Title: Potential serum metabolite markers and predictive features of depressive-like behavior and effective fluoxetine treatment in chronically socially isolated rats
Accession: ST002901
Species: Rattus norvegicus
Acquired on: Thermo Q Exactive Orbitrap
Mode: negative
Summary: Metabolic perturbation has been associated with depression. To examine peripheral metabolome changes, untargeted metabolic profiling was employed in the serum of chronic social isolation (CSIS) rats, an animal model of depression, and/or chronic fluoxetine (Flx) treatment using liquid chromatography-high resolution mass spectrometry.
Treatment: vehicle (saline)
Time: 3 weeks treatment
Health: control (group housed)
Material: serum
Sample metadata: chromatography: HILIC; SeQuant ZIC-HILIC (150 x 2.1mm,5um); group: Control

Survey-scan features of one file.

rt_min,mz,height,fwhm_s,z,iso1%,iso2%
22.85,103.9531,9.9e3,165,-,-,-
22.85,89.0073,8.5e3,30,-,-,-
22.97,122.0261,1.1e5,44,-,-,-
22.97,243.9681,2.4e4,222,-,-,-
22.97,77.0157,1.6e4,20,-,-,-
23.02,121.0308,1.4e5,30,-,-,-
23.02,188.9500,6.9e4,595,-,-,-
23.02,89.0464,2.7e4,14,-,-,-
23.02,91.0014,2.0e4,37,-,-,-
23.02,112.9830,1.9e4,118,-,-,-
23.14,116.9299,1.6e5,111,-,-,-
23.14,89.0029,4.1e4,30,-,-,-
23.14,100.9545,8.3e3,27,-,-,-
23.19,86.0002,1.2e5,41,-,-,-
23.19,178.9783,2.3e4,276,-,-,-
23.25,75.0090,3.2e5,13,-,-,-
23.30,160.8431,4.8e5,64,-,-,-
23.30,61.9883,4.5e5,47,-,-,-
23.30,201.0388,6.5e4,374,-,-,-
23.30,214.8977,3.5e4,349,-,-,-
23.36,116.9085,2.6e5,44,-,-,-
23.36,89.0222,1.9e5,40,-,-,-
23.36,164.8370,1.6e5,212,1,2,-
23.36,145.0518,4.3e4,47,-,-,-
23.36,89.0028,4.2e4,54,-,-,-
23.36,158.8477,3.5e4,218,-,-,-
23.36,129.0206,2.0e4,30,-,-,-
23.36,112.9834,1.7e4,30,-,-,-
23.36,187.0427,1.6e4,205,-,-,-
23.41,118.9054,2.4e5,37,-,-,-
23.41,89.0346,2.3e4,60,-,-,-
23.41,191.8559,1.3e4,178,-,-,-
23.47,91.0075,1.4e4,40,-,-,-
23.47,144.9929,8.4e3,40,-,-,-
23.52,134.8664,4.8e5,565,-,-,-
23.52,75.0090,3.5e5,60,-,-,-
23.52,89.0339,3.7e4,27,-,-,-
23.52,89.0480,3.6e4,40,-,-,-
23.52,121.0723,1.1e4,115,-,-,-
23.58,160.8431,4.8e5,27,-,-,-
23.64,89.0018,3.3e4,27,-,-,-
23.69,102.9499,9.1e4,209,1,8,-
23.69,90.0195,7.3e4,64,-,-,-
23.69,127.0162,5.5e4,869,-,-,-
23.69,113.0006,3.7e4,532,-,-,-
23.69,160.0229,1.0e4,287,-,-,-
23.69,394.8905,1.0e4,81,-,-,-
23.75,146.9398,4.1e5,165,-,-,-
23.75,129.0571,3.4e5,74,-,-,-
23.75,86.0002,1.3e5,33,-,-,-
23.75,89.0471,4.2e4,20,-,-,-
23.75,126.0209,3.6e4,27,-,-,-
23.75,292.9866,1.4e4,182,-,-,-
23.86,135.0309,1.9e4,20,-,-,-
23.86,112.9838,1.9e4,54,-,-,-
23.86,77.0157,1.8e4,54,-,-,-
23.92,326.9033,1.8e4,115,-,-,-
23.92,360.9740,8.7e3,161,-,-,-
23.97,132.8691,6.0e5,209,-,-,-
23.97,136.8643,1.9e5,555,-,-,-
23.97,92.9756,1.4e5,94,1,4,-
23.97,122.0261,1.2e5,20,-,-,-
23.97,197.9638,6.0e4,511,-,-,-
23.97,206.9732,1.7e4,353,-,-,-
23.97,90.9341,1.4e4,249,-,-,-
23.97,159.1037,1.0e4,487,-,-,-
24.03,116.9085,2.2e5,41,-,-,-
24.03,86.0002,1.4e5,34,-,-,-
24.03,258.9157,3.5e4,333,-,-,-
24.03,68.9958,2.6e4,343,-,-,-
24.08,103.9213,8.5e3,306,-,-,-
24.14,201.8486,1.0e4,34,-,-,-
24.20,190.9110,1.3e4,44,-,-,-
24.20,140.8692,8.9e3,34,-,-,-
24.26,92.9756,1.3e5,37,-,-,-
24.26,145.0518,4.2e4,94,1,10,-
24.26,134.8764,4.1e4,31,-,-,-
24.26,178.8659,3.7e4,37,-,-,-
24.26,89.0155,2.4e4,57,-,-,-
24.26,182.8602,1.8e4,20,-,-,-
24.26,138.8701,1.6e4,24,-,-,-
24.26,77.0157,1.3e4,20,-,-,-
24.26,234.9549,1.1e4,111,-,-,-
24.26,112.9413,1.1e4,20,-,-,-
24.26,228.8840,9.9e3,27,-,-,-
24.26,184.8585,8.2e3,37,-,-,-
24.31,170.8342,5.7e5,41,1,6,51
24.31,168.8372,3.9e5,41,-,-,-
24.31,174.8297,1.2e5,44,-,-,-
24.31,90.0195,7.6e4,159,-,-,-
24.31,197.8528,6.3e4,31,-,-,-
24.31,198.9233,6.2e4,31,-,-,-
24.31,136.8733,5.6e4,31,-,-,-
24.31,224.8887,4.8e4,37,-,-,-
24.31,186.9153,4.6e4,34,-,-,-
24.31,195.8558,4.6e4,34,-,-,-
24.31,180.8629,4.3e4,34,-,-,-
24.31,154.9340,4.1e4,31,-,-,-
24.31,188.9124,4.0e4,34,-,-,-
24.31,176.8271,4.0e4,41,-,-,-
24.31,222.8917,3.5e4,37,-,-,-
24.31,193.8401,3.4e4,44,-,-,-
24.31,200.9202,3.4e4,34,1,14,74
24.31,156.9306,2.6e4,31,-,-,-
24.31,191.8434,2.6e4,37,-,-,-
24.31,199.8505,2.5e4,41,-,-,-
24.31,226.8865,2.3e4,37,-,-,-
24.31,135.0310,1.9e4,24,-,-,-
24.31,158.9296,1.9e4,31,-,-,-
24.31,195.8380,1.5e4,44,-,-,-
24.31,138.8723,1.5e4,31,-,-,-
24.31,129.9375,1.3e4,128,-,-,-
24.31,248.8496,1.0e4,24,-,-,-
24.31,246.8524,8.0e3,24,-,-,-
24.37,110.9443,1.6e4,27,-,-,-
24.37,175.8291,1.0e4,41,-,-,-
24.54,77.0157,1.2e4,17,-,-,-
24.54,147.9432,1.2e4,205,-,-,-
24.59,89.0350,1.7e4,51,-,-,-
24.65,118.9054,2.3e5,34,-,-,-
24.65,116.9085,2.2e5,44,-,-,-
24.65,86.0002,1.5e5,23,-,-,-
24.71,89.0483,3.0e4,13,-,-,-
24.76,160.8431,4.7e5,27,-,-,-
24.82,89.0341,1.8e4,30,-,-,-
24.82,338.8583,8.3e3,165,-,-,-
24.87,162.8402,5.9e5,30,-,-,-
24.98,103.0412,3.0e5,118,-,-,-
25.04,121.0308,1.2e5,40,-,-,-
25.04,120.9025,6.3e4,47,-,-,-
25.04,241.9165,1.1e4,91,-,-,-
25.10,180.9184,2.7e4,501,-,-,-
25.10,89.0138,1.8e4,47,-,-,-
25.10,182.8974,1.3e4,84,-,-,-
25.15,144.9605,5.2e4,575,-,-,-
25.15,71.0139,3.9e4,240,-,-,-
25.21,75.0090,3.2e5,47,-,-,-
25.21,336.8588,3.9e4,320,-,-,-
25.21,145.0518,3.7e4,98,-,-,-
25.21,89.0155,2.6e4,91,-,-,-
25.21,240.9112,1.3e4,263,-,-,-
25.26,141.9136,8.5e3,263,-,-,-
25.26,199.8876,8.2e3,266,-,-,-
25.26,103.9532,8.1e3,165,-,-,-
25.32,89.0352,2.4e4,30,-,-,-
25.32,324.9240,1.7e4,249,-,-,-
25.32,112.9832,1.1e4,40,-,-,-
25.38,180.9005,3.1e4,541,-,-,-
25.38,386.8410,1.1e4,50,-,-,-
25.38,89.0426,1.1e4,54,-,-,-
25.43,61.9883,5.0e5,91,-,-,-
25.43,75.0090,3.0e5,14,-,-,-
25.43,86.0002,2.1e5,27,-,-,-
25.43,66.0097,5.6e4,491,-,-,-
25.43,135.0311,1.8e4,155,-,-,-
25.43,77.0157,1.4e4,47,-,-,-
25.49,302.9419,1.1e4,51,-,-,-
25.49,269.0254,9.5e3,145,-,-,-
25.54,112.9888,3.2e4,14,-,-,-
25.54,197.8905,2.4e4,380,-,-,-
25.60,118.9055,2.1e5,71,-,-,-
25.60,121.0308,1.1e5,17,-,-,-
25.60,157.8732,6.9e4,496,-,-,-
25.60,183.8491,4.5e4,179,-,-,-
25.60,112.9912,1.4e4,27,-,-,-
25.66,75.0090,3.1e5,17,-,-,-
25.66,155.8753,1.5e5,502,-,-,-
25.66,120.9025,5.6e4,24,-,-,-
25.66,89.0338,2.3e4,51,-,-,-
25.66,180.9246,9.4e3,222,-,-,-
25.66,176.8182,8.5e3,172,-,-,-
26.00,66.0097,6.4e4,31,-,-,-
26.00,89.0475,2.7e4,27,-,-,-
26.05,89.0380,8.2e3,61,-,-,-
26.11,172.9587,2.0e4,101,-,-,-
26.17,75.0090,2.8e5,37,-,-,-
26.17,120.9025,5.4e4,200,-,-,-
26.22,235.9539,1.4e4,84,-,-,-
26.22,77.0157,1.2e4,37,-,-,-
26.22,337.0129,8.1e3,155,-,-,-
26.34,89.0472,3.5e4,37,-,-,-
26.34,185.8461,2.8e4,169,-,-,-
26.34,208.9351,1.4e4,88,-,-,-
26.39,66.0097,6.9e4,30,-,-,-
26.39,115.0414,6.4e4,135,-,-,-
26.39,146.9842,4.6e4,172,-,-,-
26.39,112.9828,1.2e4,71,-,-,-
26.50,148.9811,1.6e4,193,-,-,-
26.56,141.8691,2.1e5,47,-,-,-
26.56,91.0293,1.0e5,78,-,-,-
26.56,214.9712,9.1e3,115,-,-,-
26.62,162.8329,1.0e4,40,-,-,-
26.67,89.0030,3.0e4,13,-,-,-
26.73,86.0002,2.2e5,30,-,-,-
26.73,89.0343,1.9e4,27,-,-,-
26.78,112.9903,2.3e4,81,-,-,-
26.84,90.0285,4.7e5,10,-,-,-
26.84,112.9911,1.2e4,30,-,-,-
26.95,89.0477,3.0e4,24,-,-,-
26.95,238.8585,1.2e4,74,-,-,-
26.95,288.7666,8.2e3,98,-,-,-
27.01,160.8499,1.2e4,40,-,-,-
27.06,89.0025,3.0e4,20,-,-,-
27.06,183.8988,1.7e4,186,-,-,-
27.12,159.8797,2.6e5,74,-,-,-
27.12,86.0002,2.5e5,20,-,-,-
27.12,129.0571,2.1e5,20,-,-,-
27.12,158.8477,1.4e5,156,-,-,-
27.12,166.8340,6.8e4,152,-,-,-
27.12,138.0321,2.8e4,196,-,-,-
27.12,91.0073,1.1e4,27,-,-,-
27.12,187.8708,9.6e3,101,-,-,-
27.18,83.0255,8.8e4,44,-,-,-
27.23,103.0412,1.9e5,34,-,-,-
27.23,118.9055,1.4e5,20,-,-,-
27.23,210.8679,1.4e4,138,-,-,-
27.23,162.8345,1.2e4,68,-,-,-
27.29,61.9883,5.4e5,135,-,-,-
27.29,90.0284,4.8e5,47,-,-,-
27.29,116.9299,1.0e5,51,-,-,-
27.29,165.8374,1.5e4,118,-,-,-
27.29,187.8529,8.2e3,51,-,-,-
27.35,163.8406,4.7e4,149,-,-,-
27.35,315.8333,1.4e4,91,-,-,-
27.35,162.8331,1.2e4,115,-,-,-
27.40,90.0283,4.4e5,13,-,-,-
27.40,146.9842,4.4e4,165,-,-,-
27.51,75.0090,2.3e5,17,-,-,-
27.51,129.0570,1.9e5,24,-,-,-
27.51,103.0411,1.6e5,44,-,-,-
27.51,116.9085,1.3e5,44,-,-,-
27.51,317.8303,9.9e3,105,-,-,-
27.51,112.9911,9.1e3,68,-,-,-
27.57,160.8360,1.3e4,118,-,-,-
27.63,159.8796,2.6e5,61,1,3,-
27.69,116.9299,1.1e5,47,-,-,-
27.69,135.0308,1.3e4,20,-,-,-
27.69,103.9213,8.0e3,61,-,-,-
27.80,214.8806,2.7e5,91,-,-,-
27.80,86.0001,2.6e5,24,-,-,-
27.80,75.0090,2.2e5,20,-,-,-
27.80,191.8559,1.3e5,122,-,-,-
27.80,216.8772,9.5e4,81,-,-,-
27.80,66.0097,9.2e4,68,-,-,-
27.80,138.0320,2.3e4,20,-,-,-
27.80,168.8879,2.0e4,95,-,-,-
27.80,212.8852,1.8e4,58,-,-,-
27.80,188.8954,1.2e4,75,-,-,-
27.85,141.8691,4.8e5,71,1,2,54
27.85,161.8768,1.7e5,115,-,-,-
27.85,122.8955,1.3e5,85,-,-,-
27.85,185.8664,7.9e4,122,-,-,-
27.85,89.0475,2.3e4,95,-,-,-
27.85,157.8843,1.6e4,108,-,-,-
27.85,160.8377,1.2e4,41,-,-,-
27.85,139.9044,1.0e4,105,-,-,-
27.85,77.0157,9.8e3,47,-,-,-
27.91,160.8498,1.1e4,24,-,-,-
27.97,92.9756,7.1e4,54,-,-,-
27.97,89.0030,2.2e4,41,-,-,-
27.97,135.0309,1.2e4,24,-,-,-
28.03,207.9191,1.8e4,105,-,-,-
28.03,336.8586,1.3e4,30,-,-,-
28.03,224.9092,8.0e3,78,-,-,-
28.08,90.0284,3.9e5,27,-,-,-
28.08,143.8663,2.7e5,48,1,3,14
28.08,66.0097,8.8e4,14,-,-,-
28.08,163.9093,4.4e4,152,-,-,-
28.08,124.8924,3.7e4,92,-,-,-
28.08,186.8984,3.1e4,95,-,-,-
28.08,205.8402,1.8e4,85,-,-,-
28.08,207.8373,1.6e4,123,-,-,-
28.08,182.8974,1.1e4,51,-,-,-
28.08,178.8161,9.9e3,34,-,-,-
28.08,160.8505,9.6e3,17,-,-,-
28.08,260.8159,9.2e3,68,-,-,-
28.14,255.8223,4.3e5,95,-,-,-
28.14,257.8193,4.1e5,95,-,-,-
28.14,259.8160,1.3e5,99,-,-,-
28.14,219.8458,7.8e4,99,-,-,-
28.14,125.8744,5.6e4,123,-,-,-
28.14,221.8428,5.4e4,89,-,-,-
28.14,127.8715,3.5e4,126,-,-,-
28.14,139.8740,3.3e4,108,-,-,-
28.14,256.8221,3.0e4,95,-,-,-
28.14,180.8798,3.0e4,61,-,-,-
28.14,165.9069,3.0e4,136,-,-,-
28.14,241.8992,2.9e4,71,-,-,-
28.14,163.8738,2.8e4,115,-,-,-
28.14,253.8269,2.3e4,102,-,-,-
28.14,137.9063,2.2e4,166,-,-,-
28.14,222.8303,1.8e4,95,-,-,-
28.14,224.8274,1.6e4,89,-,-,-
28.14,123.9032,1.3e4,115,-,-,-
28.14,185.8966,1.1e4,123,-,-,-
28.14,223.8399,9.0e3,109,-,-,-
28.14,170.8850,8.4e3,95,-,-,-
28.25,118.9054,1.2e5,27,-,-,-
28.25,103.0411,1.1e5,17,-,-,-
28.25,112.9891,1.4e4,41,-,-,-
28.31,87.0093,5.1e5,20,-,-,-
28.31,261.8130,1.7e4,99,-,-,-
28.36,92.0352,5.9e5,27,-,-,-
28.36,61.9884,4.8e5,20,-,-,-
28.36,138.0320,3.6e4,31,-,-,-
28.42,86.0002,2.5e5,24,-,-,-
28.42,66.0098,9.1e4,31,-,-,-
28.42,243.8993,3.6e4,124,-,-,-
28.42,258.8189,2.6e4,102,-,-,-
28.42,213.8898,1.3e4,89,-,-,-
28.42,215.8866,9.6e3,65,-,-,-
28.42,325.7325,9.4e3,65,-,-,-
28.42,323.7355,8.8e3,68,-,-,-
28.42,203.7996,8.1e3,103,-,-,-
28.53,138.0321,2.9e4,17,-,-,-
28.53,198.8091,1.8e4,100,-,-,-
28.59,61.9883,5.6e5,21,-,-,-
28.59,118.9055,1.2e5,27,-,-,-
28.65,66.0097,8.3e4,14,-,-,-
28.65,91.0293,5.8e4,24,-,-,-
28.70,94.9259,6.5e4,78,-,-,-
28.76,135.0309,1.3e4,38,-,-,-
28.76,89.0346,9.6e3,51,-,-,-
28.82,119.9484,1.9e5,24,-,-,-
28.88,141.8692,1.5e5,21,-,-,-
28.88,66.0097,9.6e4,21,-,-,-
28.88,188.9135,9.9e3,65,-,-,-
28.93,199.8057,3.9e5,86,1,3,22
28.93,86.0002,2.6e5,49,-,-,-
28.93,116.9299,1.2e5,51,-,-,-
28.93,83.0255,1.0e5,124,-,-,-
28.93,89.0224,6.2e4,59,-,-,-
28.93,96.0100,6.0e4,477,-,-,-
28.93,178.8813,6.0e4,82,-,-,-
28.93,138.0321,4.1e4,109,-,-,-
28.93,193.8162,4.0e4,82,-,-,-
28.93,186.9153,1.7e4,106,-,-,-
28.93,140.9874,1.5e4,91,-,-,-
28.93,245.8947,1.4e4,140,-,-,-
28.93,89.0472,1.4e4,63,-,-,-
28.93,186.8649,1.3e4,165,-,-,-
28.93,218.8769,1.2e4,107,-,-,-
28.93,230.9972,8.4e3,79,-,-,-
29.22,87.0094,4.0e5,31,-,-,-
29.22,94.9259,8.6e4,31,-,-,-
29.28,216.8812,1.4e4,87,-,-,-
29.28,164.8400,1.2e4,129,-,-,-
29.51,66.0097,9.4e4,98,1,3,-
29.51,129.0571,9.1e4,25,-,-,-
29.69,91.0044,5.6e5,46,-,-,-
29.69,160.8431,3.9e5,28,-,-,-
29.69,115.9221,6.8e4,63,-,-,-
29.69,89.0025,1.3e4,18,-,-,-
29.75,116.9299,1.4e5,106,-,-,-
29.75,125.9302,3.2e4,66,-,-,-
29.75,135.0310,1.5e4,60,-,-,-
29.93,129.0571,7.6e4,170,-,-,-
29.93,89.0279,4.4e4,28,-,-,-
29.98,83.0255,9.1e4,28,-,-,-
29.98,144.9246,4.7e4,49,-,-,-
30.04,89.0481,9.6e3,39,-,-,-
30.04,89.0033,9.4e3,21,-,-,-
30.10,160.8431,2.8e5,60,-,-,-
30.10,115.9221,8.6e4,32,-,-,-
30.10,135.0310,1.7e4,35,-,-,-
30.16,150.8877,1.4e4,197,-,-,-
30.22,91.0044,4.3e5,25,-,-,-
30.22,92.0352,2.8e5,14,-,-,-
30.40,92.0352,2.8e5,14,-,-,-
30.40,144.9246,5.3e4,21,-,-,-
30.46,83.0255,9.8e4,28,-,-,-
30.46,75.0090,9.4e4,28,-,-,-
30.63,92.0352,2.7e5,36,-,-,-
30.63,94.9259,1.4e5,216,-,-,-
30.75,91.0043,3.7e5,21,-,-,-
30.75,83.0255,9.4e4,32,-,-,-
30.75,144.9246,5.7e4,39,-,-,-
30.75,96.0099,5.4e4,21,-,-,-
30.75,89.0279,3.8e4,71,-,-,-
30.75,152.8848,1.3e4,208,-,-,-
30.75,89.0480,8.0e3,25,-,-,-
30.93,91.0042,3.2e5,21,-,-,-
31.41,137.0258,1.3e4,75,-,-,-
31.52,89.0280,3.3e4,32,-,-,-
31.58,91.0044,4.0e5,68,-,-,-
31.58,87.0094,2.9e5,39,-,-,-
31.58,115.9221,1.3e5,103,-,-,-
31.58,83.0255,1.1e5,67,-,-,-
31.58,121.9454,1.0e5,240,-,-,-
31.58,75.0090,9.5e4,39,-,-,-
31.58,96.0099,8.3e4,99,1,4,-
31.58,138.0321,4.1e4,89,-,-,-
31.94,86.0002,2.9e5,53,-,-,-
32.00,75.0090,8.5e4,25,-,-,-
32.05,92.0352,2.5e5,28,-,-,-
32.05,87.0094,2.5e5,39,-,-,-
32.29,91.0044,3.4e5,25,-,-,-
32.53,75.0090,7.8e4,21,-,-,-
32.70,137.0258,1.1e4,39,-,-,-
